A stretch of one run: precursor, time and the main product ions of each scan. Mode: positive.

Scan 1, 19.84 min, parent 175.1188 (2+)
60.0565, 290 / 70.0659, 999 / 77.9811, 76 / 77.9856, 79 / 77.9910, 79 / 77.9963, 236 / 78.0064, 208 / 78.0145, 140 / 78.0197, 182 / 78.0273, 100 / 108.9505, 63 / 116.0708, 366 / 121.8354, 66 / 121.8550, 105 / 121.8654, 219 / 121.8851, 346 / 121.9010, 142 / 121.9110, 175 / 121.9263, 82 / 130.0977, 132 / 158.0929, 151 / 175.1190, 556

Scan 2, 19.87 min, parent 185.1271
64.0510, 376 / 75.0764, 999 / 77.9838, 61 / 77.9987, 260 / 78.0080, 215 / 78.0203, 275 / 78.0249, 81 / 78.0320, 102 / 108.9779, 97 / 120.0953, 86 / 121.8432, 68 / 121.8602, 128 / 121.8718, 161 / 121.8897, 342 / 121.9140, 208 / 121.9364, 68 / 122.0846, 401 / 127.1048, 82 / 138.1057, 191 / 167.1036, 133 / 180.1496, 56 / 185.1269, 674

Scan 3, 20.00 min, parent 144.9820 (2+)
62.9298, 465 / 77.9853, 56 / 77.9969, 125 / 78.0094, 123 / 78.0188, 116 / 78.0247, 76 / 78.0335, 44 / 121.8447, 44 / 121.8675, 136 / 121.8921, 168 / 121.9120, 128 / 121.9212, 41 / 121.9664, 999 / 144.9821, 50

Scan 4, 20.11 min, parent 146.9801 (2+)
64.9280, 569 / 77.9861, 82 / 77.9913, 96 / 77.9959, 381 / 78.0051, 201 / 78.0125, 176 / 78.0182, 295 / 78.0291, 191 / 78.0369, 66 / 78.0539, 67 / 84.0815, 151 / 109.0656, 82 / 121.8441, 103 / 121.8542, 77 / 121.8638, 341 / 121.8810, 213 / 121.8925, 203 / 121.9048, 233 / 121.9287, 115 / 123.9646, 999 / 127.1870, 73 / 135.6008, 70

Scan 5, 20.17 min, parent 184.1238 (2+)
64.0509, 499 / 74.0730, 999 / 74.0793, 307 / 75.0763, 629 / 77.9622, 160 / 77.9839, 255 / 77.9965, 510 / 78.0090, 272 / 78.0133, 220 / 78.0189, 588 / 78.0285, 251 / 121.0810, 538 / 121.8460, 194 / 121.8598, 297 / 121.8708, 170 / 121.8848, 540 / 121.8944, 195 / 121.9041, 416 / 121.9149, 191 / 122.0845, 290 / 137.1017, 168 / 184.1248, 954

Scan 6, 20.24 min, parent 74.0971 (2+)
53.2433, 25 / 54.1791, 24 / 54.1837, 25 / 54.8804, 26 / 58.3916, 26 / 68.7859, 24 / 74.0972, 999 / 77.9821, 57 / 77.9870, 39 / 77.9929, 62 / 77.9984, 90 / 78.0022, 27 / 78.0043, 35 / 78.0091, 51 / 78.0133, 47 / 78.0183, 152 / 78.0263, 52 / 78.0311, 60 / 86.1691, 23 / 93.7390, 39

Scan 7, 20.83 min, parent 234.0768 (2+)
77.9856, 82 / 77.9917, 49 / 77.9957, 109 / 78.0019, 60 / 78.0118, 90 / 78.0192, 153 / 78.0250, 61 / 78.0322, 81 / 108.9845, 49 / 112.0738, 240 / 121.8511, 43 / 121.8692, 153 / 121.8893, 218 / 121.8983, 50 / 121.9151, 165 / 144.9931, 999 / 213.3734, 59 / 234.0772, 949

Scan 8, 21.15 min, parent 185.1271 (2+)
64.0509, 395 / 75.0763, 999 / 77.9880, 60 / 77.9936, 61 / 77.9977, 160 / 78.0081, 123 / 78.0161, 85 / 78.0212, 152 / 78.0286, 45 / 78.0332, 54 / 108.9412, 48 / 120.0948, 62 / 121.8593, 55 / 121.8686, 149 / 121.8895, 187 / 121.9034, 76 / 121.9133, 145 / 122.0847, 421 / 127.0711, 47 / 138.1053, 165 / 167.1034, 142 / 185.1272, 772

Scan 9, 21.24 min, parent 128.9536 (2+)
54.1792, 79 / 62.9826, 212 / 77.9838, 123 / 77.9910, 87 / 77.9955, 384 / 78.0071, 373 / 78.0164, 328 / 78.0225, 162 / 78.0308, 124 / 78.0413, 68 / 93.7363, 70 / 94.4547, 87 / 100.1333, 67 / 108.9627, 113 / 121.8201, 93 / 121.8426, 131 / 121.8657, 330 / 121.8892, 432 / 121.9081, 357 / 127.0825, 78 / 127.0939, 118 / 128.9536, 999

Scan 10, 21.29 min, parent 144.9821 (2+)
62.9299, 487 / 77.9811, 63 / 77.9912, 81 / 77.9969, 72 / 78.0074, 65 / 78.0153, 112 / 78.0208, 44 / 78.0284, 62 / 108.8243, 45 / 121.8335, 45 / 121.8535, 45 / 121.8643, 129 / 121.8833, 186 / 121.8997, 59 / 121.9108, 91 / 121.9263, 40 / 121.9664, 999 / 144.9818, 63

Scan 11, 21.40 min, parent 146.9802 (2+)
64.9280, 584 / 77.9755, 81 / 77.9860, 147 / 77.9956, 318 / 78.0010, 86 / 78.0059, 107 / 78.0111, 182 / 78.0178, 301 / 78.0306, 176 / 84.0812, 76 / 104.6337, 73 / 108.8889, 79 / 108.8994, 106 / 121.8454, 88 / 121.8658, 365 / 121.8836, 264 / 121.8946, 211 / 121.9080, 364 / 121.9331, 153 / 123.9646, 999 / 127.0110, 118 / 127.0234, 84

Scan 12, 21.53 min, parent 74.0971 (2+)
74.0972, 999 / 77.9854, 56 / 77.9941, 83 / 78.0037, 38 / 78.0090, 103 / 78.0210, 135 / 78.0322, 42 / 94.4572, 32 / 94.4646, 43

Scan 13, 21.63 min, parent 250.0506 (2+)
77.9875, 271 / 77.9920, 176 / 78.0004, 443 / 78.0075, 236 / 78.0133, 512 / 78.0182, 155 / 78.0228, 475 / 78.0283, 186 / 78.0326, 245 / 87.2403, 135 / 108.8050, 141 / 108.8222, 175 / 121.8572, 174 / 121.8643, 342 / 121.8885, 720 / 121.9009, 558 / 121.9090, 274 / 121.9199, 416 / 126.9257, 138 / 160.9666, 897 / 212.9748, 365 / 250.0506, 999

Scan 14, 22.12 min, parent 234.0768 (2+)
77.9985, 70 / 78.0048, 50 / 78.0104, 71 / 78.0195, 96 / 112.0738, 210 / 121.8683, 85 / 121.8806, 46 / 121.8916, 104 / 121.9100, 84 / 144.9932, 999 / 234.0771, 861

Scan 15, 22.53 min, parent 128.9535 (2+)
62.9825, 410 / 77.9738, 94 / 77.9842, 111 / 77.9886, 91 / 77.9933, 128 / 77.9990, 281 / 78.0090, 267 / 78.0160, 114 / 78.0216, 266 / 78.0257, 139 / 78.0336, 114 / 93.7319, 90 / 121.8475, 102 / 121.8660, 375 / 121.8868, 428 / 121.8966, 147 / 121.9104, 420 / 121.9206, 129 / 121.9356, 113 / 126.9655, 103 / 126.9865, 104 / 128.9536, 999

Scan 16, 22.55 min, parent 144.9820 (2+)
62.9299, 469 / 77.9865, 48 / 77.9954, 108 / 78.0050, 56 / 78.0100, 111 / 78.0145, 82 / 78.0217, 124 / 78.0328, 52 / 121.8663, 166 / 121.8841, 115 / 121.8947, 59 / 121.9067, 126 / 121.9174, 60 / 121.9299, 40 / 121.9664, 999 / 144.9819, 55

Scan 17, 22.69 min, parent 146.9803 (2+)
64.9281, 540 / 77.9852, 128 / 77.9976, 372 / 78.0063, 150 / 78.0114, 108 / 78.0169, 219 / 78.0228, 233 / 78.0329, 121 / 93.7425, 93 / 108.8919, 88 / 108.9019, 63 / 121.8196, 67 / 121.8469, 104 / 121.8629, 223 / 121.8889, 464 / 121.9108, 372 / 121.9314, 92 / 123.9647, 999 / 124.4327, 62 / 127.0067, 87 / 127.0174, 117 / 150.0643, 71

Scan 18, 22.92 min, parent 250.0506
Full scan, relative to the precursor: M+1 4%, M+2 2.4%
77.9762, 116 / 77.9862, 191 / 77.9948, 285 / 78.0001, 225 / 78.0048, 127 / 78.0092, 416 / 78.0163, 138 / 78.0216, 513 / 78.0280, 117 / 78.0322, 156 / 108.9034, 138 / 121.8461, 124 / 121.8635, 410 / 121.8814, 213 / 121.8926, 543 / 121.9050, 190 / 121.9154, 317 / 127.0123, 126 / 127.0235, 154 / 160.9675, 550 / 212.9847, 304 / 250.0512, 999

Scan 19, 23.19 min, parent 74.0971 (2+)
54.1663, 27 / 54.1787, 28 / 74.0972, 999 / 77.9852, 70 / 77.9968, 170 / 78.0016, 49 / 78.0088, 117 / 78.0177, 136 / 78.0232, 50 / 78.0274, 33 / 78.0324, 80 / 82.6477, 31 / 86.8621, 25 / 92.4211, 35 / 94.4137, 27 / 94.4450, 39 / 94.4608, 37

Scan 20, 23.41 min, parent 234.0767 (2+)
77.9824, 44 / 77.9938, 96 / 78.0057, 64 / 78.0147, 76 / 78.0292, 41 / 112.0737, 219 / 121.8657, 54 / 121.8777, 63 / 121.8888, 67 / 121.9056, 91 / 144.9931, 999 / 234.0772, 857

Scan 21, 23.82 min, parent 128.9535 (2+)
62.9825, 261 / 77.9758, 32 / 77.9867, 53 / 77.9966, 143 / 78.0063, 96 / 78.0114, 42 / 78.0192, 130 / 78.0241, 68 / 78.0313, 52 / 83.2323, 27 / 109.0150, 30 / 121.8469, 46 / 121.8653, 155 / 121.8851, 163 / 121.8952, 70 / 121.9091, 143 / 121.9178, 36 / 121.9342, 33 / 127.1325, 31 / 127.1536, 45 / 128.9537, 999 / 137.9801, 25

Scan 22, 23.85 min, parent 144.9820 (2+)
62.9299, 442 / 77.9936, 68 / 78.0063, 104 / 78.0166, 82 / 78.0226, 84 / 78.0314, 47 / 121.8378, 46 / 121.8622, 138 / 121.8868, 187 / 121.9070, 125 / 121.9179, 51 / 121.9665, 999 / 127.1471, 43 / 144.9822, 52

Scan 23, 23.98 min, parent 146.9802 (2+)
64.9281, 526 / 77.9854, 110 / 77.9958, 318 / 78.0056, 220 / 78.0110, 168 / 78.0187, 372 / 78.0232, 117 / 93.7324, 85 / 108.9417, 93 / 108.9501, 98 / 108.9594, 66 / 116.5307, 67 / 119.2572, 66 / 121.8666, 287 / 121.8862, 475 / 121.8955, 158 / 121.9008, 72 / 121.9117, 248 / 123.9647, 999 / 127.0609, 84 / 127.0703, 79 / 127.0949, 76

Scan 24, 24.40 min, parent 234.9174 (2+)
77.9848, 40 / 77.9981, 88 / 78.0167, 57 / 121.8664, 98 / 121.8913, 97 / 121.9123, 80 / 128.9537, 999 / 145.9966, 45 / 213.3435, 46

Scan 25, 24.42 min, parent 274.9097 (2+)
77.9972, 69 / 78.0087, 59 / 78.0182, 86 / 121.8640, 95 / 121.8856, 124 / 121.9037, 62 / 128.9537, 999 / 212.4823, 53 / 234.9189, 77 / 274.9113, 74

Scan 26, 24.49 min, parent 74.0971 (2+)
53.7634, 48 / 54.1226, 31 / 57.1836, 40 / 58.4232, 35 / 62.5462, 36 / 72.2880, 40 / 74.0972, 999 / 77.9829, 112 / 77.9943, 238 / 77.9991, 30 / 78.0016, 37 / 78.0056, 194 / 78.0151, 194 / 78.0295, 103 / 82.8356, 37 / 93.7303, 56

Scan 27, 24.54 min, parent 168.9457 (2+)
77.9819, 40 / 77.9930, 76 / 77.9983, 41 / 78.0048, 67 / 78.0193, 100 / 78.0282, 44 / 121.8666, 87 / 121.8789, 41 / 121.8892, 70 / 121.9079, 119 / 128.9537, 999

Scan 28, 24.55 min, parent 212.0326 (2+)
58.0660, 743 / 59.0499, 136 / 70.0658, 79 / 72.0815, 598 / 78.0052, 109 / 78.0153, 85 / 78.0210, 96 / 88.0762, 183 / 90.0919, 745 / 121.8659, 138 / 121.8909, 142 / 121.9097, 160 / 123.0113, 603 / 168.0688, 252 / 212.0337, 999

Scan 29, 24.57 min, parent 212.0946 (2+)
58.0660, 40 / 59.0499, 6 / 72.0816, 35 / 77.9952, 14 / 78.0045, 8 / 78.0176, 14 / 78.0287, 7 / 88.0762, 12 / 90.0920, 42 / 121.8398, 6 / 121.8575, 8 / 121.8680, 6 / 121.8771, 5 / 121.8871, 15 / 121.9000, 5 / 121.9109, 12 / 123.0112, 35 / 168.0688, 16 / 212.0950, 999

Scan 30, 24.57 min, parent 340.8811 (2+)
62.9826, 42 / 128.9536, 999 / 234.9178, 100 / 340.8819, 286 / 358.8920, 115

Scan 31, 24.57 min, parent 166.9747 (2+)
77.9845, 296 / 77.9954, 786 / 78.0004, 277 / 78.0073, 755 / 78.0115, 202 / 78.0158, 452 / 78.0214, 313 / 78.0301, 420 / 100.9706, 161 / 108.5860, 222 / 108.5934, 266 / 121.8436, 240 / 121.8560, 205 / 121.8661, 820 / 121.8760, 198 / 121.8776, 255 / 121.8884, 999 / 121.9053, 702 / 121.9329, 257 / 126.6568, 246 / 175.8791, 161 / 179.5055, 191

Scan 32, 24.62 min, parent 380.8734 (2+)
62.9826, 41 / 128.9538, 999 / 234.9178, 90 / 340.8820, 343 / 358.8919, 76 / 380.8747, 585 / 398.8852, 94

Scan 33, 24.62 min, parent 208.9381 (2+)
77.9975, 63 / 78.0101, 48 / 78.0196, 65 / 121.8654, 66 / 121.8909, 73 / 121.9102, 74 / 128.9537, 999

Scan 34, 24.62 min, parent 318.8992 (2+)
77.9830, 215 / 77.9954, 592 / 78.0045, 256 / 78.0098, 245 / 78.0154, 399 / 78.0207, 279 / 93.7342, 123 / 108.6806, 152 / 108.6896, 243 / 121.8434, 230 / 121.8591, 453 / 121.8856, 832 / 121.9076, 667 / 121.9290, 202 / 121.9735, 135 / 126.7737, 130 / 128.9538, 999 / 130.8266, 120 / 179.6582, 134 / 180.6112, 122 / 210.4209, 654 / 274.9105, 520

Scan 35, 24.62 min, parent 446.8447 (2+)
62.9826, 53 / 128.9537, 999 / 234.9174, 47 / 340.8817, 139 / 446.8459, 756

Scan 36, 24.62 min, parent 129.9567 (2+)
62.9824, 310 / 77.9836, 155 / 77.9934, 114 / 77.9989, 279 / 78.0091, 332 / 78.0163, 165 / 78.0217, 153 / 78.0250, 79 / 78.0294, 122 / 87.2391, 101 / 108.4473, 84 / 108.4665, 85 / 121.8402, 109 / 121.8588, 157 / 121.8696, 290 / 121.8875, 487 / 121.9038, 172 / 121.9143, 206 / 121.9292, 147 / 126.5016, 89 / 126.5126, 125 / 129.9570, 999

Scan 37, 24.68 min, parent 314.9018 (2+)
62.9826, 43 / 77.9936, 43 / 78.0049, 42 / 78.0191, 60 / 121.8609, 50 / 121.8829, 68 / 121.9108, 50 / 128.9537, 999 / 210.1345, 81 / 234.9182, 169 / 274.9101, 434 / 314.9026, 268

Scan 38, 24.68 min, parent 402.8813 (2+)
77.9823, 101 / 77.9938, 289 / 78.0050, 253 / 78.0097, 128 / 78.0146, 198 / 78.0232, 164 / 78.0288, 102 / 108.8993, 78 / 108.9069, 122 / 121.8552, 118 / 121.8661, 180 / 121.8775, 176 / 121.8947, 238 / 121.9062, 284 / 121.9222, 95 / 127.0273, 70 / 128.9536, 999 / 210.5971, 327 / 234.9180, 188 / 340.8817, 691 / 352.8557, 93 / 358.8928, 361

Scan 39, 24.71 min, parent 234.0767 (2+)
77.9985, 84 / 78.0089, 68 / 78.0222, 53 / 78.0293, 59 / 112.0738, 201 / 121.8708, 57 / 121.8913, 92 / 121.9060, 92 / 128.9537, 55 / 144.9931, 999 / 163.0038, 53 / 212.1047, 61 / 234.0771, 831

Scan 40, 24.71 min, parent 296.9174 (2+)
73.0283, 177 / 77.9845, 387 / 77.9960, 999 / 78.0008, 269 / 78.0080, 761 / 78.0170, 806 / 78.0226, 445 / 78.0314, 293 / 78.0412, 226 / 109.0914, 403 / 109.1005, 256 / 121.8525, 238 / 121.8689, 477 / 121.8809, 702 / 121.8923, 733 / 121.9098, 990 / 121.9204, 345 / 127.2403, 205 / 128.9534, 403 / 168.9183, 179 / 180.3472, 250 / 214.8569, 247

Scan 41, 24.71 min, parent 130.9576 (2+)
54.1653, 99 / 62.9825, 253 / 77.9847, 157 / 77.9958, 395 / 78.0071, 306 / 78.0209, 307 / 78.0295, 114 / 80.2784, 65 / 90.9333, 65 / 102.0428, 66 / 107.9505, 65 / 108.7703, 149 / 121.8385, 117 / 121.8593, 259 / 121.8699, 122 / 121.8812, 273 / 121.8923, 215 / 121.9091, 355 / 121.9260, 68 / 121.9347, 125 / 126.8725, 69 / 130.9578, 999

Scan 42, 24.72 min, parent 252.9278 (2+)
54.1795, 90 / 62.9825, 180 / 77.9837, 175 / 77.9950, 294 / 78.0011, 125 / 78.0068, 330 / 78.0127, 160 / 78.0166, 156 / 78.0218, 363 / 78.0305, 180 / 121.8242, 97 / 121.8606, 206 / 121.8710, 193 / 121.8837, 456 / 121.8957, 273 / 121.9128, 432 / 126.7221, 105 / 128.9536, 999 / 179.6133, 100 / 210.6238, 325 / 210.6479, 117 / 219.3694, 87

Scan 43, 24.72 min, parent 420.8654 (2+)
77.9850, 62 / 77.9938, 56 / 77.9995, 70 / 78.0080, 104 / 78.0154, 43 / 78.0202, 127 / 78.0318, 65 / 121.8599, 65 / 121.8706, 71 / 121.8875, 172 / 121.9023, 43 / 121.9115, 129 / 121.9335, 41 / 128.9537, 999 / 210.6113, 43 / 210.6356, 85 / 340.8820, 278 / 358.8920, 92 / 380.8745, 283 / 398.8836, 67 / 420.8667, 862

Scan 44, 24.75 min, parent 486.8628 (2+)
62.9826, 51 / 128.9537, 999 / 340.8816, 102 / 380.8746, 43 / 446.8460, 345

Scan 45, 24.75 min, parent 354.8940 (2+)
62.9825, 53 / 77.9961, 98 / 78.0051, 56 / 78.0170, 99 / 78.0290, 40 / 121.8662, 94 / 121.8836, 107 / 121.9065, 106 / 128.9537, 999 / 209.5897, 50 / 209.6154, 108 / 234.9183, 101 / 274.9101, 579 / 314.9027, 430 / 354.8955, 695

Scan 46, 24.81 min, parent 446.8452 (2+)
62.9825, 47 / 128.9536, 999 / 234.9178, 41 / 340.8819, 154 / 446.8459, 746

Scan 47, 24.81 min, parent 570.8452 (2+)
77.9829, 136 / 77.9878, 114 / 77.9935, 147 / 77.9989, 286 / 78.0096, 249 / 78.0177, 300 / 78.0232, 102 / 78.0312, 219 / 109.0151, 110 / 109.0260, 104 / 121.8654, 420 / 121.8880, 469 / 121.9041, 112 / 121.9149, 238 / 121.9309, 129 / 128.9538, 869 / 209.6876, 613 / 301.4743, 163 / 353.2113, 107 / 446.8458, 999 / 487.5197, 143 / 487.5943, 143

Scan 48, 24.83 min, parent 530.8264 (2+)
62.9825, 52 / 77.9874, 52 / 77.9932, 75 / 77.9987, 54 / 78.0055, 61 / 78.0139, 80 / 78.0198, 134 / 78.0283, 52 / 109.7905, 46 / 121.8448, 64 / 121.8566, 48 / 121.8672, 140 / 121.8901, 156 / 121.9078, 139 / 121.9239, 44 / 128.9536, 999 / 213.3420, 78 / 446.8464, 426 / 486.8389, 812 / 487.5222, 53 / 487.5989, 49 / 499.8262, 71

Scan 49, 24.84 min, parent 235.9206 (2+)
77.9847, 41 / 77.9894, 51 / 77.9963, 160 / 78.0084, 168 / 78.0183, 151 / 78.0279, 67 / 78.0330, 47 / 101.5446, 44 / 109.1955, 40 / 109.2037, 88 / 121.8430, 71 / 121.8666, 202 / 121.8912, 196 / 121.8996, 57 / 121.9104, 173 / 121.9292, 45 / 128.9537, 999 / 129.9572, 969 / 146.9890, 99 / 180.5161, 46 / 189.8805, 55 / 212.8969, 58

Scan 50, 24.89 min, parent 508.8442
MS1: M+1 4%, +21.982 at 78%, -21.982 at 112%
62.9826, 57 / 77.9853, 96 / 77.9965, 188 / 78.0013, 58 / 78.0082, 133 / 78.0169, 146 / 78.0225, 75 / 78.0313, 94 / 121.8431, 47 / 121.8656, 209 / 121.8743, 75 / 121.8878, 230 / 121.9054, 159 / 121.9161, 55 / 121.9330, 86 / 128.9536, 884 / 340.8826, 142 / 358.8949, 41 / 446.8460, 999 / 447.3501, 45 / 487.3697, 44 / 487.5525, 108

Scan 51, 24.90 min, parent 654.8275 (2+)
77.9866, 86 / 77.9980, 315 / 78.0089, 266 / 78.0170, 190 / 78.0229, 175 / 78.0306, 164 / 108.8217, 101 / 108.8305, 104 / 121.8678, 314 / 121.8875, 396 / 121.9052, 157 / 121.9159, 136 / 121.9314, 105 / 128.9537, 826 / 179.8960, 87 / 209.6118, 512 / 301.4757, 176 / 446.8467, 193 / 486.8383, 999 / 487.5559, 200 / 499.8288, 230 / 530.8278, 98

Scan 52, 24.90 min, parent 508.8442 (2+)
62.9826, 63 / 77.9862, 61 / 77.9944, 54 / 77.9992, 157 / 78.0068, 75 / 78.0142, 184 / 78.0180, 76 / 78.0236, 141 / 78.0332, 62 / 121.8623, 72 / 121.8733, 115 / 121.8881, 248 / 121.9012, 167 / 121.9089, 139 / 121.9208, 63 / 126.5465, 56 / 128.9536, 988 / 210.0026, 264 / 301.5180, 66 / 340.8814, 138 / 446.8462, 999 / 487.5942, 81

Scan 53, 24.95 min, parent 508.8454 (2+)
77.9686, 54 / 77.9855, 52 / 77.9914, 103 / 77.9968, 147 / 78.0120, 119 / 78.0169, 242 / 78.0262, 73 / 78.0308, 67 / 83.0222, 51 / 94.8776, 52 / 121.8399, 82 / 121.8528, 72 / 121.8617, 231 / 121.8842, 270 / 121.9011, 142 / 121.9115, 103 / 121.9289, 76 / 128.9536, 919 / 210.0035, 304 / 340.8823, 140 / 446.8460, 999 / 487.5341, 119

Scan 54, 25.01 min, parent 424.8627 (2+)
77.9784, 53 / 77.9838, 52 / 77.9916, 171 / 77.9971, 75 / 78.0046, 176 / 78.0096, 83 / 78.0167, 210 / 78.0259, 81 / 109.4936, 54 / 109.5033, 50 / 121.8396, 65 / 121.8544, 125 / 121.8662, 103 / 121.8826, 265 / 121.9011, 190 / 121.9219, 57 / 128.9535, 999 / 210.6030, 217 / 340.8815, 330 / 358.8922, 75 / 380.8748, 707 / 398.8858, 146

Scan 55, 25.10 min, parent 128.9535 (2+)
61.9747, 26 / 62.9826, 267 / 77.9812, 24 / 77.9921, 41 / 78.0034, 37 / 78.0089, 21 / 78.0179, 47 / 78.0262, 21 / 78.0308, 12 / 78.0500, 11 / 121.8374, 21 / 121.8585, 49 / 121.8806, 64 / 121.8909, 22 / 121.9089, 39 / 121.9256, 11 / 128.9537, 999

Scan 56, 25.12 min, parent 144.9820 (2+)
62.9299, 501 / 77.9812, 53 / 77.9852, 51 / 77.9955, 167 / 78.0056, 145 / 78.0125, 71 / 78.0179, 167 / 78.0251, 46 / 78.0294, 57 / 121.8447, 56 / 121.8645, 144 / 121.8748, 46 / 121.8835, 213 / 121.8976, 61 / 121.9082, 163 / 121.9221, 45 / 121.9308, 51 / 121.9663, 999 / 127.4686, 45 / 127.4936, 50

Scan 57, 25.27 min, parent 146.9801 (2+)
61.3567, 79 / 64.9280, 574 / 76.0190, 77 / 76.5216, 79 / 77.9843, 136 / 77.9961, 425 / 78.0043, 101 / 78.0102, 304 / 78.0203, 318 / 78.0303, 186 / 94.5340, 80 / 109.0779, 106 / 121.8420, 164 / 121.8675, 351 / 121.8815, 345 / 121.8935, 321 / 121.9031, 144 / 121.9131, 278 / 121.9325, 123 / 123.9645, 999 / 127.2117, 89 / 127.2225, 161

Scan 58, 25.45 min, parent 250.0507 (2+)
77.9814, 189 / 77.9904, 206 / 77.9954, 545 / 78.0040, 268 / 78.0116, 468 / 78.0156, 320 / 78.0222, 360 / 78.0272, 157 / 121.7983, 153 / 121.8357, 139 / 121.8529, 206 / 121.8623, 562 / 121.8795, 343 / 121.8953, 546 / 121.9023, 239 / 121.9136, 321 / 121.9161, 291 / 126.8655, 143 / 126.8857, 151 / 160.9672, 856 / 212.9932, 261 / 250.0506, 999

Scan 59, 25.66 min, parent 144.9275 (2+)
62.9298, 477 / 77.9829, 44 / 77.9942, 88 / 78.0060, 89 / 78.0119, 44 / 78.0211, 78 / 78.0303, 40 / 108.9285, 44 / 121.8593, 68 / 121.8699, 40 / 121.8824, 113 / 121.8944, 63 / 121.9115, 87 / 121.9665, 999 / 144.9279, 99

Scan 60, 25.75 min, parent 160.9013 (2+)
77.9629, 88 / 77.9725, 94 / 77.9811, 93 / 77.9860, 218 / 77.9936, 168 / 77.9992, 215 / 78.0073, 291 / 78.0187, 429 / 78.0226, 117 / 78.0285, 226 / 94.3150, 104 / 108.8051, 133 / 121.8427, 166 / 121.8583, 174 / 121.8691, 337 / 121.8843, 377 / 121.9052, 376 / 121.9254, 103 / 126.8923, 85 / 126.9163, 84 / 160.9012, 999 / 179.8592, 91

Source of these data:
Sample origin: Mus musculus
MS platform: Thermo Q Exactive HF hybrid Orbitrap
Material: cultured cells
Treatment: DON (6-diazo-5-oxo-L-norleucine)
This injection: chromatography: HILIC; SeQuant ZIC- pHILIC (150 x 2.1mm, 5um)
Dataset: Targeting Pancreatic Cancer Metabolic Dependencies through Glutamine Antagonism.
